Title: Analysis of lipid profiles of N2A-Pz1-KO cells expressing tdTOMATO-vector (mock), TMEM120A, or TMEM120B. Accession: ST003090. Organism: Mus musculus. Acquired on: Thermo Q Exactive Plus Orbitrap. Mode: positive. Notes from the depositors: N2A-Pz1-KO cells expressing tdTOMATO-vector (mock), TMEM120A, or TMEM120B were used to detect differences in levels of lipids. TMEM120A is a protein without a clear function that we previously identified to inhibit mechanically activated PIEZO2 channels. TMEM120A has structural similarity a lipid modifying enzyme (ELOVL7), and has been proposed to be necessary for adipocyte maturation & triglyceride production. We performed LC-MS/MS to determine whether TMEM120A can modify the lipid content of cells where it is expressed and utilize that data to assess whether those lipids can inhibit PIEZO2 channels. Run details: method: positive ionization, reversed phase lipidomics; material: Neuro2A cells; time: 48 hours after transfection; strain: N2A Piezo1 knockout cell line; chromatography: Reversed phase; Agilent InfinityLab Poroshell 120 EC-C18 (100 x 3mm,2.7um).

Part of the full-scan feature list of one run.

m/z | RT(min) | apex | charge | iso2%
272.2943 | 8.07 | 2.2e5 | - | -
236.0656 | 8.07 | 1.8e5 | - | -
277.1794 | 8.09 | 1.6e6 | 1 | -
456.8635 | 8.09 | 9.0e5 | 1 | 26
221.1168 | 8.10 | 5.3e5 | 1 | -
707.2816 | 8.10 | 4.5e5 | 1 | 18
203.1063 | 8.10 | 4.4e5 | 1 | -
436.8788 | 8.10 | 4.2e5 | - | -
455.8698 | 8.10 | 2.3e5 | - | -
243.1950 | 8.10 | 2.2e5 | - | -
299.1612 | 8.11 | 1.3e6 | 1 | -
441.3333 | 8.11 | 5.1e5 | 1 | -
417.2458 | 8.11 | 3.9e5 | 1 | -
362.1867 | 8.11 | 2.7e5 | - | -
201.1635 | 8.13 | 3.2e5 | - | -
294.2059 | 8.13 | 2.8e5 | - | -
446.2804 | 8.13 | 2.7e5 | - | -
238.1433 | 8.13 | 2.3e5 | - | -
381.1093 | 8.14 | 2.5e5 | - | -
223.1689 | 8.14 | 2.2e5 | - | -
297.2028 | 8.14 | 1.8e5 | - | -
318.2997 | 8.16 | 2.9e5 | 1 | -
366.1386 | 8.17 | 1.8e6 | - | -
258.2787 | 8.17 | 1.4e6 | 1 | -
416.2425 | 8.18 | 1.6e6 | - | -
329.3156 | 8.18 | 7.9e5 | 1 | -
389.2145 | 8.18 | 6.6e5 | - | -
213.1845 | 8.18 | 4.6e5 | - | -
416.2670 | 8.18 | 2.0e5 | - | -
288.2528 | 8.20 | 1.2e6 | 1 | -
269.2470 | 8.20 | 5.5e5 | 1 | -
310.2345 | 8.20 | 4.0e5 | 1 | -
350.1722 | 8.20 | 3.7e5 | 1 | 42
211.1113 | 8.20 | 3.5e5 | - | -
374.1955 | 8.20 | 3.1e5 | - | -
460.2932 | 8.20 | 2.5e5 | 1 | -
372.3102 | 8.21 | 1.4e6 | 1 | -
259.1899 | 8.21 | 9.5e5 | 1 | -
553.2764 | 8.21 | 2.6e5 | 1 | -
286.2735 | 8.21 | 2.0e5 | - | -
504.3194 | 8.21 | 1.9e5 | - | -
277.2158 | 8.23 | 2.9e5 | - | -
304.2477 | 8.23 | 1.8e5 | - | -
357.1465 | 8.24 | 1.9e5 | - | -
335.2786 | 8.25 | 6.6e5 | 1 | -
440.2670 | 8.25 | 2.2e5 | - | -
335.1646 | 8.25 | 1.9e5 | - | -
497.2697 | 8.27 | 5.5e5 | - | -
330.2091 | 8.27 | 3.7e5 | - | -
518.2484 | 8.27 | 1.9e5 | - | -
422.3833 | 8.30 | 2.9e5 | 1 | -
378.3570 | 8.31 | 9.0e5 | 1 | -
301.1768 | 8.31 | 7.4e5 | 1 | -
483.2710 | 8.31 | 2.9e5 | - | -
361.2726 | 8.32 | 9.6e5 | 1 | -
392.3726 | 8.32 | 3.3e5 | - | -
244.2266 | 8.34 | 1.6e6 | 1 | -
297.2248 | 8.34 | 5.0e5 | - | -
266.2084 | 8.34 | 4.9e5 | - | -
336.3102 | 8.34 | 3.8e5 | - | -
314.2374 | 8.35 | 2.2e5 | - | -
205.0855 | 8.36 | 5.8e5 | - | -
315.1949 | 8.36 | 3.5e5 | - | -
357.2605 | 8.36 | 3.4e5 | - | -
726.3528 | 8.36 | 3.1e5 | 1 | -
378.2603 | 8.36 | 3.0e5 | - | -
673.4484 | 8.36 | 3.0e5 | - | -
383.2153 | 8.36 | 2.0e5 | - | -
383.1882 | 8.36 | 2.0e5 | - | -
574.2766 | 8.36 | 1.9e5 | - | -
361.2082 | 8.38 | 7.7e5 | - | -
225.1844 | 8.38 | 4.1e5 | - | -
365.2080 | 8.38 | 3.9e5 | 1 | -
361.2042 | 8.38 | 2.8e5 | - | -
303.2716 | 8.38 | 2.7e5 | - | -
484.3837 | 8.38 | 2.2e5 | - | -
544.3585 | 8.38 | 2.1e5 | - | -
341.0932 | 8.38 | 2.0e5 | - | -
313.2341 | 8.39 | 1.1e6 | - | -
416.3362 | 8.39 | 9.2e5 | - | -
200.2005 | 8.39 | 7.3e5 | - | -
358.3673 | 8.39 | 3.3e5 | - | -
448.3073 | 8.39 | 2.5e5 | - | -
295.2236 | 8.39 | 2.4e5 | - | -
249.1845 | 8.41 | 1.2e6 | 1 | -
725.3494 | 8.41 | 8.6e5 | - | -
526.2769 | 8.41 | 6.2e5 | - | -
440.3575 | 8.41 | 4.2e5 | 1 | -
383.2159 | 8.41 | 2.7e5 | - | -
360.2891 | 8.41 | 2.5e5 | - | -
465.3505 | 8.41 | 2.0e5 | - | -
302.2683 | 8.42 | 1.3e6 | - | -
474.2801 | 8.42 | 5.7e5 | 1 | -
378.2335 | 8.42 | 4.5e5 | - | -
408.2855 | 8.42 | 3.2e5 | - | -
620.4358 | 8.42 | 3.1e5 | - | -
374.3048 | 8.42 | 2.5e5 | - | -
475.1617 | 8.42 | 2.4e5 | - | -
281.1643 | 8.42 | 1.9e5 | - | -
300.2891 | 8.43 | 1.4e6 | 1 | -
